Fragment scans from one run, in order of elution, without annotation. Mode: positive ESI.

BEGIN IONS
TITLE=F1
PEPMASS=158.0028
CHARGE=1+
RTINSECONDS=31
78.998 188
97.008 559
106.992 888
111.969 26
125.003 999
158.003 34
END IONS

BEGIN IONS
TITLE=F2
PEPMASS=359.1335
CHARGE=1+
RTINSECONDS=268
93.070 666
100.076 840
119.086 628
135.081 488
161.096 522
175.075 513
203.070 594
203.106 491
217.086 538
220.170 634
235.095 564
263.091 574
279.207 999
296.120 611
324.115 881
324.151 777
341.116 707
342.124 713
END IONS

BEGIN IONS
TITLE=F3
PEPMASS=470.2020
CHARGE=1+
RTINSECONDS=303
173.045 580
215.054 363
283.133 408
311.128 434
329.139 479
339.123 365
343.117 364
357.134 626
371.151 442
375.147 616
385.129 459
389.163 629
403.144 456
407.124 356
417.154 774
421.159 450
435.170 999
453.190 363
END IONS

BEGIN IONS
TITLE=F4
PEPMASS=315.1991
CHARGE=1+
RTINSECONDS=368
81.071 224
95.086 333
105.070 250
119.086 260
135.081 237
149.096 229
159.081 220
163.076 301
177.091 396
191.107 275
195.102 265
205.086 415
219.102 271
223.095 274
237.112 349
265.107 219
283.113 215
315.202 999
END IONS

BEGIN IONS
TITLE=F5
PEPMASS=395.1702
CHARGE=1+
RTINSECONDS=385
173.096 535
201.091 628
211.112 611
215.107 681
229.086 547
229.122 793
239.107 614
243.102 643
257.117 896
271.134 824
285.113 801
289.145 544
299.129 916
317.139 999
345.135 742
363.148 734
377.158 535
395.175 846
END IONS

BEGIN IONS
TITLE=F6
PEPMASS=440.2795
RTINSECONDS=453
267.138 58
285.112 65
285.148 67
299.128 62
299.164 60
313.107 61
313.143 73
327.159 102
345.133 80
345.170 105
363.143 62
373.165 102
387.180 70
391.137 84
391.177 90
405.196 106
423.202 69
440.279 999
END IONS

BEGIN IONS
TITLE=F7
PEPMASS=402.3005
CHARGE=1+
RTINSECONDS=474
112.112 74
215.107 87
233.117 72
243.102 71
247.133 76
257.117 58
261.113 63
275.129 140
293.103 58
293.139 86
303.124 81
307.155 127
321.134 77
335.150 118
353.123 65
353.161 126
367.176 70
402.302 999
END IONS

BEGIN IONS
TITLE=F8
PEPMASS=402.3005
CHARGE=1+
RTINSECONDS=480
112.113 67
173.096 58
215.107 76
219.102 58
233.117 87
247.133 104
261.112 81
275.128 124
293.103 55
293.139 109
303.123 76
307.154 133
321.133 75
335.149 112
353.122 70
353.160 129
367.178 59
402.301 999
END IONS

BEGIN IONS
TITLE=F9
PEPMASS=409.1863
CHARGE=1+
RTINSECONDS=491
95.086 959
173.096 574
211.113 669
215.107 625
221.153 969
229.123 741
243.138 735
253.124 566
257.117 777
271.133 981
285.113 624
289.144 559
299.129 964
317.139 729
331.155 999
359.150 609
377.159 759
409.190 688
END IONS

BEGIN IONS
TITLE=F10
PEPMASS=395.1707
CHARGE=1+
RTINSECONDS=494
147.081 586
147.117 492
173.096 562
187.112 593
215.107 825
229.122 637
243.102 817
257.117 725
257.154 516
271.133 535
275.128 592
285.113 703
285.149 606
299.165 581
303.124 999
317.139 689
317.175 625
363.141 646
END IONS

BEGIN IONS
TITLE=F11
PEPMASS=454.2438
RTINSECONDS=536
285.149 530
299.128 555
299.164 560
313.143 507
327.159 924
341.175 550
345.133 518
345.170 623
359.147 560
359.186 783
377.156 541
387.182 889
405.152 735
405.192 999
416.271 668
418.271 723
419.210 695
437.217 528
END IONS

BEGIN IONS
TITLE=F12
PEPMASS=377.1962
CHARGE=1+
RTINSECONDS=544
95.086 523
157.101 550
225.128 659
229.123 616
239.144 639
257.117 641
257.154 533
267.138 654
271.134 603
271.167 557
281.154 579
285.149 801
299.164 929
317.176 603
327.160 639
345.173 645
359.185 543
377.201 999
END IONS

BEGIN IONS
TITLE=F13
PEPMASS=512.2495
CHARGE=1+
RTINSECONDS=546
95.050 602
107.086 564
109.065 577
119.086 543
184.073 780
283.133 585
311.128 663
325.144 745
343.155 631
353.138 594
357.171 676
371.149 591
385.163 813
403.177 801
417.192 843
431.172 674
445.184 974
463.201 999
END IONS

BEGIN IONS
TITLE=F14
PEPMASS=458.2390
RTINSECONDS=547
229.122 727
243.138 579
257.117 726
271.133 949
289.144 737
299.128 810
303.123 575
317.139 964
331.154 964
335.149 588
349.165 692
358.311 638
359.148 699
363.181 615
376.321 590
377.161 933
391.176 833
409.193 999
END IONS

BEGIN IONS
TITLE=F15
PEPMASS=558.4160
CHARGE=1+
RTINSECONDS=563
93.070 93
95.050 111
105.070 87
107.086 88
109.065 107
109.102 72
119.086 112
121.065 75
121.102 82
135.081 87
141.055 72
147.081 94
149.097 77
153.055 83
167.071 82
215.107 74
509.202 80
558.417 999
END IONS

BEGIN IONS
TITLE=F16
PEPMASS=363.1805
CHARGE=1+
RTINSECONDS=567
107.086 446
129.055 559
183.117 477
197.133 535
211.112 475
215.107 450
225.128 590
229.122 673
243.138 760
257.154 461
271.133 847
285.149 755
303.160 613
313.144 598
313.180 441
331.154 999
331.191 581
363.179 650
END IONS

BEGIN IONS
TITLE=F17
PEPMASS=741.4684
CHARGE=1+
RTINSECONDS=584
83.050 91
93.071 127
95.050 95
105.070 138
107.086 142
109.066 94
111.045 92
121.101 77
125.060 72
135.081 90
163.075 78
170.118 218
184.075 127
229.122 75
235.113 75
663.438 82
681.446 159
741.474 999
END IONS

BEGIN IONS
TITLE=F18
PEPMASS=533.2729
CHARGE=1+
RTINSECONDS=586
81.070 221
93.071 295
95.050 305
95.086 292
105.070 317
107.086 377
109.102 243
119.086 358
121.102 259
133.102 310
145.101 290
151.075 199
157.101 246
159.117 235
161.096 241
171.117 198
173.096 244
533.269 999
END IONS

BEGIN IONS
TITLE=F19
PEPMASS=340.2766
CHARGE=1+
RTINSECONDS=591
84.081 121
304.300 999
340.278 139
END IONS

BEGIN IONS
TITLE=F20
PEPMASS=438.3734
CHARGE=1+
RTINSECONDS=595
81.071 79
83.086 81
95.086 95
97.102 78
98.985 148
107.086 88
133.101 77
173.021 138
184.074 90
269.155 84
297.149 92
311.165 81
329.173 78
343.192 102
357.171 81
371.186 106
389.199 137
438.374 999
END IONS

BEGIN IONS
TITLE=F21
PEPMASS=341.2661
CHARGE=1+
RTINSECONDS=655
81.070 185
95.086 184
107.086 113
117.070 160
119.086 116
131.086 137
133.102 143
143.086 131
145.101 118
157.100 133
159.117 129
171.117 129
211.148 105
253.171 107
267.187 141
270.136 221
309.186 153
341.265 999
END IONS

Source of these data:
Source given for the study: environmental samples
MS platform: Q Exactive
Preparation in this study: Seawater dissolved organic matter extracted by solid-phase extraction on PPL cartridges; analysed by LC-MS on a Q Exactive.
Material: seawater dissolved organic matter
Setting: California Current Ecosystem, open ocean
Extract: solid-phase extraction, PPL cartridge
Project: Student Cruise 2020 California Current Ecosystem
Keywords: DOM, Ocean, CCE
